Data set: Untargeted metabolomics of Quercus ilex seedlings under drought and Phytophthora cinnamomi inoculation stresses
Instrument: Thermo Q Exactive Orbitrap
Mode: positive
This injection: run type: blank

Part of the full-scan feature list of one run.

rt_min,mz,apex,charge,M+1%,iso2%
0.49,86.0962,2.3e5,-,-,-
0.49,136.0754,2.2e5,-,-,-
0.50,122.0962,9.0e5,-,-,-
0.50,192.1379,8.3e5,-,-,-
0.50,118.1224,6.7e5,-,-,-
0.50,217.1040,6.4e5,-,-,-
0.50,240.1800,4.3e5,-,-,-
0.50,223.9973,3.6e5,-,-,-
0.50,208.1328,3.4e5,-,-,-
0.50,143.0336,3.3e5,-,-,-
0.50,173.1169,3.1e5,-,-,-
0.50,162.0758,3.0e5,-,-,-
0.50,136.1119,2.5e5,-,-,-
0.50,133.0605,2.5e5,-,-,-
0.50,96.0442,2.3e5,-,-,-
0.50,128.9869,8.6e5,-,-,-
0.50,125.9838,3.2e5,-,-,-
0.50,280.9037,2.1e5,-,-,-
0.50,127.9639,2.1e5,-,-,-
0.51,151.0962,5.2e5,-,-,-
0.51,267.1698,3.5e5,-,-,-
0.51,144.0653,2.4e5,-,-,-
0.52,151.0049,2.1e6,-,-,-
0.52,181.0284,1.2e6,-,-,-
0.52,160.0053,7.2e5,-,-,-
0.52,116.9835,7.2e5,-,-,-
0.52,182.0232,4.3e5,-,-,-
0.52,197.0064,3.7e5,-,-,-
0.52,163.9835,3.5e5,-,-,-
0.52,139.0543,3.4e5,-,-,-
0.52,165.9845,3.0e5,-,-,-
0.52,196.1540,2.9e5,-,-,-
0.52,158.9637,2.7e5,-,-,-
0.52,90.9764,2.6e5,-,-,-
0.52,119.9794,2.4e5,-,-,-
0.52,134.0352,2.3e5,-,-,-
0.52,172.9876,2.1e5,-,-,-
0.52,149.0119,2.1e6,-,-,-
0.52,194.0073,6.7e5,-,-,-
0.52,171.9890,5.0e5,-,-,-
0.52,165.9876,4.6e5,-,-,-
0.52,158.0122,4.1e5,-,-,-
0.53,225.9557,5.3e5,-,-,-
0.53,184.9884,2.2e5,-,-,-
0.53,163.9558,2.5e5,-,-,-
0.54,210.0182,8.6e5,-,-,-
0.54,175.9966,4.3e5,-,-,-
0.54,141.0024,4.2e5,-,-,-
0.54,154.9553,3.8e5,-,-,-
0.54,162.9888,8.5e5,-,-,-
0.54,163.9872,5.8e5,-,-,-
0.54,178.9998,4.9e5,-,-,-
0.54,143.9965,3.6e5,-,-,-
0.54,188.0000,2.9e5,-,-,-
0.54,236.9901,2.3e5,-,-,-
0.55,216.9556,4.8e5,-,-,-
0.55,245.9850,2.5e5,-,-,-
0.55,168.9826,2.2e5,-,-,-
0.55,186.9923,1.9e6,-,-,-
0.55,247.9738,2.6e5,-,-,-
0.55,180.0335,2.4e5,-,-,-
0.55,185.1532,2.1e5,-,-,-
0.56,201.0234,6.5e5,-,-,-
0.56,143.9965,3.0e5,-,-,-
0.56,181.0325,2.5e5,-,-,-
0.57,238.9790,7.8e5,-,-,-
0.57,135.9816,6.2e5,-,-,-
0.57,200.9831,2.2e5,-,-,-
0.57,144.9820,7.9e5,-,-,-
0.57,445.8257,2.6e5,-,-,-
0.58,201.9321,7.4e5,-,-,-
0.58,291.9065,3.0e5,-,-,-
0.58,233.9582,2.4e5,-,-,-
0.59,157.0175,7.0e5,-,-,-
0.59,146.9800,2.7e5,-,-,-
0.59,224.9634,8.0e5,-,-,-
0.59,268.8905,4.2e5,-,-,-
0.59,348.8567,3.6e5,-,-,-
0.59,250.8798,2.2e5,-,-,-
0.60,281.8984,6.4e5,-,-,-
0.60,282.9061,5.1e5,-,-,-
0.61,196.9608,6.2e5,-,-,-
0.63,158.0167,6.7e5,-,-,-
0.63,123.0438,8.2e5,-,-,-
0.63,160.0162,2.3e5,-,-,-
0.64,161.0096,4.6e5,-,-,-
0.65,166.9845,4.4e5,-,-,-
0.65,182.9907,2.5e5,-,-,-
0.65,117.9455,2.2e5,-,-,-
0.66,152.9689,4.6e5,-,-,-
0.66,175.9882,3.2e5,-,-,-
0.66,171.9958,2.2e5,-,-,-
0.66,139.9764,3.4e5,-,-,-
0.67,186.0116,2.8e5,-,-,-
0.68,132.0653,8.9e5,-,-,-
0.68,153.9920,5.9e5,-,-,-
0.68,172.9520,4.5e5,-,-,-
0.68,185.0123,2.7e5,-,-,-
0.68,207.9661,2.2e5,-,-,-
0.68,172.9920,2.0e6,-,-,-
0.68,144.9972,1.9e6,-,-,-
0.68,160.0127,5.0e5,-,-,-
0.68,295.8776,3.5e5,-,-,-
0.68,135.0802,2.3e5,-,-,-
0.68,95.0853,2.2e5,-,-,-
0.69,163.1244,7.4e5,-,-,-
0.69,150.0758,5.4e5,-,-,-
0.69,243.9062,4.3e5,-,-,-
0.70,141.0024,3.4e5,-,-,-
0.71,150.9638,2.7e5,-,-,-
0.75,158.9608,1.1e6,-,-,-
0.75,215.9113,7.0e5,-,-,-
0.75,181.0326,2.1e5,-,-,-
0.75,143.9966,4.0e5,-,-,-
0.75,155.0701,2.5e5,-,-,-
0.76,153.0544,7.5e5,-,-,-
0.78,160.9766,2.1e5,-,-,-
0.81,134.9962,1.7e6,-,-,-
0.81,134.0391,2.8e5,-,-,-
0.81,180.0335,2.5e5,-,-,-
0.81,143.0020,2.5e5,-,-,-
0.83,142.9662,4.2e5,-,-,-
0.83,168.0130,3.5e5,-,-,-
0.83,158.0026,3.1e5,-,-,-
0.83,139.9877,2.5e5,-,-,-
0.85,176.9712,3.4e5,-,-,-
0.85,186.9556,2.9e5,-,-,-
0.86,134.9962,2.0e6,-,-,-
0.86,128.0190,2.9e5,-,-,-
0.87,182.9847,1.9e6,-,-,-
0.88,163.9873,2.5e5,-,-,-
0.88,158.0123,2.3e5,-,-,-
0.94,141.0023,2.9e5,-,-,-
0.95,87.0439,5.8e5,-,-,-
0.97,188.9242,2.3e5,-,-,-
0.97,257.9218,2.2e5,-,-,-
0.98,175.9602,2.6e5,-,-,-
1.00,163.9873,2.8e5,-,-,-
1.01,141.0024,3.2e5,-,-,-
1.01,125.0023,2.5e5,-,-,-
1.01,116.9470,2.2e5,-,-,-
1.01,280.1620,2.2e5,-,-,-
1.03,137.0595,3.8e5,-,-,-
1.12,163.9873,2.6e5,-,-,-
1.14,134.9962,2.1e6,-,-,-
1.14,130.9816,4.8e5,-,-,-
1.15,164.9478,7.4e5,-,-,-
1.15,293.8887,2.3e5,-,-,-
1.18,141.0023,2.9e5,-,-,-
1.18,144.0009,2.1e5,-,-,-
1.24,163.9873,2.4e5,-,-,-
1.26,141.0023,3.1e5,-,-,-
1.27,89.0595,5.5e5,-,-,-
1.29,123.0550,5.3e5,-,-,-
1.29,135.9561,2.4e5,-,-,-
1.29,163.9873,2.4e5,-,-,-
1.31,141.0023,2.9e5,-,-,-
1.32,163.1114,2.9e5,-,-,-
1.32,86.9925,2.1e5,-,-,-
1.33,134.9962,2.0e6,-,-,-
1.33,153.9556,5.3e5,-,-,-
1.33,165.9756,3.1e5,-,-,-
1.34,163.9872,2.5e5,-,-,-
1.36,141.0023,3.1e5,-,-,-
1.37,163.9871,2.2e5,-,-,-
1.39,98.9873,2.3e5,-,-,-
1.40,163.9835,3.1e5,-,-,-
1.42,165.0754,2.5e5,-,-,-
1.45,134.9962,1.9e6,-,-,-
1.45,163.9873,2.6e5,-,-,-
1.46,98.9871,2.3e5,-,-,-
1.47,163.9400,4.7e5,-,-,-
1.47,141.0023,2.9e5,-,-,-
1.49,134.9962,1.8e6,-,-,-
1.51,184.9692,2.4e5,-,-,-
1.53,163.9873,2.4e5,-,-,-
1.57,195.9662,6.9e5,-,-,-
1.57,163.9872,2.3e5,-,-,-
1.58,160.9723,2.7e5,-,-,-
1.58,204.9686,2.4e5,-,-,-
1.58,141.0023,2.8e5,-,-,-
1.59,98.9872,2.3e5,-,-,-
1.60,134.9962,2.1e6,-,-,-
1.61,189.0002,2.1e5,-,-,-
1.63,134.9866,2.2e5,-,-,-
1.63,259.1470,2.1e5,-,-,-
1.64,141.0022,2.4e5,-,-,-
1.64,152.9972,2.2e5,-,-,-
1.66,163.9872,2.7e5,-,-,-
1.66,140.9398,2.6e5,-,-,-
1.71,105.9346,2.2e5,-,-,-
1.72,154.0441,3.5e5,-,-,-
1.74,134.9962,2.0e6,-,-,-
1.74,163.9873,2.5e5,-,-,-
1.74,98.9871,2.3e5,-,-,-
1.74,171.1015,2.2e5,-,-,-
1.75,223.0633,2.1e5,-,-,-
1.78,148.0390,5.0e5,-,-,-
1.79,125.9608,2.6e5,-,-,-
1.80,141.0024,3.0e5,-,-,-
1.82,163.9832,2.8e5,-,-,-
1.88,107.9502,3.1e5,-,-,-
1.89,141.0020,2.9e5,-,-,-
1.89,163.9873,2.3e5,-,-,-
1.93,163.9873,2.7e5,-,-,-
1.96,134.9962,2.1e6,-,-,-
1.96,127.0751,4.7e5,-,-,-
1.97,143.9966,3.4e5,-,-,-
1.99,141.0024,3.3e5,-,-,-
1.99,163.9872,2.4e5,-,-,-
2.02,163.9872,2.3e5,-,-,-
2.03,165.0754,3.0e5,-,-,-
2.05,141.0023,2.8e5,-,-,-
2.05,163.9873,2.5e5,-,-,-
2.08,141.0024,3.1e5,-,-,-
2.08,202.9634,2.1e5,-,-,-
2.09,121.0646,4.8e5,-,-,-
2.09,163.0499,2.7e5,-,-,-
2.14,98.9873,2.2e5,-,-,-
2.14,163.9873,2.3e5,-,-,-
2.15,135.9452,9.2e5,-,-,-
2.16,141.0023,3.0e5,-,-,-
2.23,165.0754,2.9e5,-,-,-
2.23,141.0023,2.6e5,-,-,-
2.25,163.9835,3.0e5,-,-,-
2.31,141.0023,2.8e5,-,-,-
2.34,154.9414,3.0e5,-,-,-
2.34,163.9873,2.8e5,-,-,-
2.39,141.0023,2.9e5,-,-,-
2.44,143.9966,3.6e5,-,-,-
2.45,163.9832,2.8e5,-,-,-
2.48,141.0023,3.1e5,-,-,-
2.51,194.1173,1.3e6,-,-,-
2.52,98.9872,2.4e5,-,-,-
2.54,141.0023,2.9e5,-,-,-
2.57,178.1223,2.8e5,-,-,-
2.59,141.0023,3.0e5,-,-,-
2.62,143.9966,4.0e5,-,-,-
2.66,141.0024,3.4e5,-,-,-
2.73,141.0023,3.1e5,-,-,-
2.74,111.0230,1.9e6,-,-,-
2.74,152.0470,9.3e5,-,-,-
2.77,136.1119,7.5e5,-,-,-
2.79,141.0023,2.9e5,-,-,-
2.80,192.1379,3.3e5,-,-,-
2.83,141.0024,3.7e5,-,-,-
2.83,143.9966,3.9e5,-,-,-
2.85,149.0231,8.0e5,-,-,-
2.85,139.0751,3.2e5,-,-,-
2.86,127.0751,4.3e5,-,-,-
2.87,143.9965,4.0e5,-,-,-
2.89,165.0755,2.6e5,-,-,-
2.89,111.0231,1.6e6,-,-,-
2.92,158.9633,2.3e5,-,-,-
3.04,158.9635,2.3e5,-,-,-
3.05,143.9966,3.9e5,-,-,-
3.05,427.4323,3.1e5,-,-,-
3.09,141.0024,3.4e5,-,-,-
3.09,240.1801,2.9e5,-,-,-
3.11,163.9836,3.6e5,-,-,-
3.11,143.9963,3.5e5,-,-,-
3.11,111.0231,1.4e6,-,-,-
3.15,141.0024,3.9e5,-,-,-
3.18,143.9965,3.7e5,-,-,-
3.18,178.9954,2.5e5,-,-,-
3.20,127.0751,4.0e5,-,-,-
3.21,267.1699,3.4e5,-,-,-
3.22,143.9964,3.4e5,-,-,-
3.22,141.0024,3.3e5,-,-,-
3.23,163.9836,3.2e5,-,-,-
3.23,579.1491,2.3e5,-,-,-
3.26,217.1040,6.5e5,-,-,-
3.27,143.9965,4.1e5,-,-,-
3.29,141.0024,3.7e5,-,-,-
3.30,143.9965,3.7e5,-,-,-
3.30,153.0070,2.2e5,-,-,-
3.31,154.9554,3.9e5,-,-,-
3.32,163.9558,2.1e5,-,-,-
3.33,127.0751,3.7e5,-,-,-
3.35,143.9965,3.9e5,-,-,-
3.35,141.0023,3.3e5,-,-,-
3.39,117.9709,4.7e5,-,-,-
3.42,127.0751,4.1e5,-,-,-
3.42,165.0755,2.7e5,-,-,-
3.43,114.0912,1.6e6,-,-,-
3.43,143.9965,3.7e5,-,-,-
3.44,141.0024,3.5e5,-,-,-
3.46,256.1751,3.4e5,-,-,-
3.46,163.9692,3.7e5,-,-,-
3.47,153.0064,2.2e5,-,-,-
3.47,127.0751,3.8e5,-,-,-
3.49,311.0522,4.3e5,-,-,-
3.49,139.0387,3.9e5,-,-,-
3.49,289.0703,3.7e5,-,-,-
3.50,306.0968,2.3e5,-,-,-
3.51,162.9887,7.9e5,-,-,-
3.51,143.9965,4.2e5,-,-,-
3.51,171.0331,1.2e6,-,-,-
3.51,175.0253,7.7e5,-,-,-
3.52,127.0751,3.8e5,-,-,-
3.54,174.0284,8.3e5,-,-,-
3.54,153.0071,2.1e5,-,-,-
3.57,163.9707,4.0e5,-,-,-
3.58,143.9964,3.8e5,-,-,-
3.60,141.0024,3.3e5,-,-,-
3.60,163.9835,2.8e5,-,-,-
3.61,239.1484,8.6e5,-,-,-
3.61,145.0857,2.2e5,-,-,-
3.62,143.9964,3.9e5,-,-,-
3.64,256.1750,4.2e5,-,-,-
3.64,284.2064,4.1e5,-,-,-
3.66,172.0323,1.1e6,-,-,-
3.67,261.1305,8.4e5,-,-,-
3.67,165.9806,4.7e5,-,-,-
3.67,127.0751,3.8e5,-,-,-
3.71,163.9706,3.3e5,-,-,-
3.72,143.9965,3.7e5,-,-,-
3.77,163.9835,3.3e5,-,-,-
3.79,127.0751,3.6e5,-,-,-
3.81,141.0024,3.5e5,-,-,-
3.89,210.0969,3.1e5,-,-,-
3.89,143.9964,4.7e5,-,-,-
3.90,127.0751,3.9e5,-,-,-
3.91,153.0071,2.3e5,-,-,-
3.92,186.9676,6.6e5,-,-,-
3.93,107.0281,2.2e5,-,-,-
3.94,143.9965,3.9e5,-,-,-
3.95,127.0751,4.0e5,-,-,-
3.96,153.0544,6.0e5,-,-,-
3.96,215.0522,5.7e5,-,-,-
3.96,141.0023,3.2e5,-,-,-
3.98,141.0023,3.3e5,-,-,-
4.04,305.1567,8.0e5,-,-,-
4.04,300.2013,1.1e6,1,15,-
4.04,283.1748,6.1e5,-,-,-
4.05,174.0319,4.4e5,-,-,-
4.05,143.9964,4.3e5,-,-,-
4.06,164.9768,1.1e6,-,-,-
4.06,328.2325,2.8e5,-,-,-
4.08,127.0751,3.8e5,-,-,-
4.09,141.0024,3.2e5,-,-,-
4.10,165.0755,2.1e5,-,-,-
4.12,163.9825,2.9e5,-,-,-
4.14,216.9556,6.5e5,-,-,-
4.14,127.0751,3.8e5,-,-,-
4.14,163.9836,3.3e5,-,-,-
4.14,134.9941,5.1e5,-,-,-
4.16,143.9965,3.7e5,-,-,-
4.19,127.0750,3.8e5,-,-,-
4.22,163.9706,4.2e5,-,-,-
4.22,141.0024,3.1e5,-,-,-
4.23,127.0751,4.0e5,-,-,-
4.24,165.0755,2.4e5,-,-,-
4.24,183.0860,2.1e5,-,-,-
4.27,127.0751,3.9e5,-,-,-
4.29,169.0858,3.4e5,-,-,-
4.30,153.0907,3.5e5,-,-,-
4.32,163.9707,3.6e5,-,-,-
4.33,116.1068,2.3e5,-,-,-
4.33,127.0751,3.8e5,-,-,-
4.33,199.1260,2.2e5,-,-,-
4.34,344.2274,2.1e6,1,15,-
4.34,349.1828,8.2e5,1,17,-
4.34,88.9682,5.6e5,-,-,-
4.34,327.2009,5.6e5,-,-,-
4.34,372.2586,2.4e5,-,-,-
4.35,358.2067,2.3e5,-,-,-
4.40,143.9965,4.5e5,-,-,-
4.47,127.0751,4.2e5,-,-,-
4.47,173.9811,2.3e5,-,-,-
4.47,151.0074,2.3e5,-,-,-
4.48,141.0024,3.2e5,-,-,-
4.49,137.9898,2.7e5,-,-,-
4.50,87.9602,2.9e5,-,-,-
4.51,143.9965,4.1e5,-,-,-
4.52,127.0750,3.7e5,-,-,-
4.53,163.9834,3.0e5,-,-,-
4.54,163.9706,3.4e5,-,-,-
4.55,240.1074,2.3e5,-,-,-
4.56,85.0646,2.7e5,-,-,-
4.58,127.0751,4.1e5,-,-,-
4.59,151.0751,2.1e5,-,-,-
4.60,245.0628,3.5e5,-,-,-
4.60,223.9974,3.4e5,-,-,-
4.60,128.1068,3.2e5,-,-,-
4.63,163.9832,2.9e5,-,-,-
4.64,105.0728,2.1e5,-,-,-
4.64,313.9245,2.7e5,-,-,-
4.65,153.0544,5.0e5,-,-,-
4.65,163.9706,3.3e5,-,-,-
4.66,137.9927,2.5e5,-,-,-
4.66,210.0182,1.2e6,-,-,-
4.66,393.2089,8.9e5,1,22,-
4.66,371.2269,6.0e5,-,-,-
4.67,388.2535,2.3e6,1,16,-
4.67,402.2327,3.9e5,-,-,-
4.68,245.9849,4.5e5,-,-,-
4.68,416.2847,2.1e5,-,-,-
4.70,135.0438,2.1e5,-,-,-
4.74,163.9704,3.3e5,-,-,-
